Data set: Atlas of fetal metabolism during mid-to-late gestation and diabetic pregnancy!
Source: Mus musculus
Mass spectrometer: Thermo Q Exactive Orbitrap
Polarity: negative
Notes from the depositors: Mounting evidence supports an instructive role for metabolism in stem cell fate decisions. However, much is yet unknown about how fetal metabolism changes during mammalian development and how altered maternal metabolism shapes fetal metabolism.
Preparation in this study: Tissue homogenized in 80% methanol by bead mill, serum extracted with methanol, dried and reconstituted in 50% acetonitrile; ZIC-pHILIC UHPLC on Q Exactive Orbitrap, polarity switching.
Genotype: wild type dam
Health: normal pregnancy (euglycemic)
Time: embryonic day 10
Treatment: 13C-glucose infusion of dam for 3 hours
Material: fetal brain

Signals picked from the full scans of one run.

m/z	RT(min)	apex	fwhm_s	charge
121.0470	2.95	1.9e5	22	-
199.0600	2.95	1.1e5	19	-
155.0700	2.95	9.4e4	19	-
171.0650	2.95	7.6e4	102	-
154.0623	2.95	5.3e4	16	-
160.0965	2.95	5.0e4	51	-
119.0702	2.95	4.9e4	28	-
230.1388	2.95	4.2e4	47	-
182.9296	2.95	4.1e4	123	-
283.3157	2.95	3.0e4	28	-
255.2772	2.95	2.5e4	38	-
786.5271	2.95	2.5e4	16	-
105.0542	2.95	2.4e4	265	-
282.2512	2.95	2.0e4	25	-
869.5707	2.95	2.0e4	19	-
188.0553	2.95	2.0e4	41	-
162.0296	2.95	1.9e4	38	-
180.0325	2.95	1.3e4	13	-
292.1396	3.01	3.2e4	57	-
255.1239	3.01	2.9e4	25	-
151.0057	3.01	2.6e4	25	-
283.2474	3.01	2.5e4	19	-
182.0085	3.01	2.3e4	16	-
397.1716	3.01	2.1e4	25	-
201.0868	3.01	2.0e4	48	-
127.0387	3.01	2.0e4	54	-
188.1556	3.01	1.9e4	35	-
155.0085	3.01	1.8e4	45	-
125.8987	3.01	1.7e4	25	-
232.1456	3.01	1.7e4	32	-
243.1342	3.01	1.7e4	73	-
279.2323	3.01	1.7e4	25	-
307.1658	3.01	1.5e4	25	-
227.0663	3.06	1.2e5	32	1
133.9904	3.06	1.1e5	29	-
263.0434	3.06	5.6e4	22	-
290.0624	3.06	4.5e4	28	-
113.0252	3.06	3.8e4	41	-
153.9803	3.06	3.0e4	32	-
445.0772	3.06	3.0e4	22	-
89.0504	3.06	2.9e4	35	-
294.1459	3.06	2.2e4	44	-
179.0551	3.06	1.4e4	45	-
136.9978	3.11	1.4e5	19	-
182.9909	3.11	1.0e5	73	-
158.0446	3.11	4.5e4	38	-
197.9622	3.11	4.1e4	22	-
184.9868	3.11	3.8e4	35	-
168.0651	3.11	3.5e4	48	-
186.1489	3.11	3.5e4	54	-
215.0462	3.11	2.7e4	140	-
255.0880	3.11	2.5e4	51	-
198.0398	3.11	2.4e4	48	-
280.3149	3.11	2.4e4	22	-
182.9465	3.11	2.4e4	125	-
162.0218	3.11	2.2e4	41	-
230.0766	3.11	1.9e4	16	-
138.0182	3.17	1.2e5	51	-
182.9548	3.17	8.0e4	50	-
223.0750	3.17	4.5e4	38	-
312.2538	3.17	2.0e4	16	-
315.1341	3.17	1.8e4	63	-
77.0131	3.17	1.6e4	89	-
145.0129	3.17	1.3e4	19	-
204.0655	3.22	1.1e5	38	-
254.0794	3.22	4.0e4	32	-
259.0137	3.22	3.4e4	51	-
704.3919	3.22	2.7e4	25	-
233.0760	3.22	1.7e4	19	-
138.9401	3.22	1.6e4	89	-
103.0422	3.22	1.4e4	54	-
262.1443	3.22	1.4e4	57	-
256.0765	3.22	1.4e4	16	-
105.0429	3.22	1.3e4	16	-
226.9530	3.22	1.3e4	54	-
446.1768	3.27	4.9e4	29	1
207.0651	3.27	3.2e4	26	-
182.0448	3.27	3.2e4	38	-
182.9768	3.27	2.4e4	156	-
186.0393	3.27	2.4e4	41	-
136.9900	3.27	2.4e4	44	-
156.9420	3.27	1.6e4	60	-
140.9642	3.27	1.4e4	42	-
185.1172	3.27	1.3e4	35	-
72.9683	3.27	1.1e4	51	-
163.0703	3.32	6.5e4	48	-
154.0132	3.32	6.1e4	32	-
436.1132	3.32	4.7e4	35	-
218.0168	3.32	3.5e4	51	-
220.9352	3.32	3.3e4	118	-
456.2340	3.32	2.5e4	38	-
252.0869	3.32	2.4e4	51	-
103.0272	3.32	2.3e4	51	-
219.0999	3.32	1.4e4	19	-
206.9488	3.32	1.4e4	54	-
228.9309	3.32	1.3e4	25	-
179.0338	3.38	8.4e4	35	-
182.9546	3.38	8.1e4	99	-
142.9972	3.38	4.8e4	16	-
262.0665	3.38	3.6e4	45	-
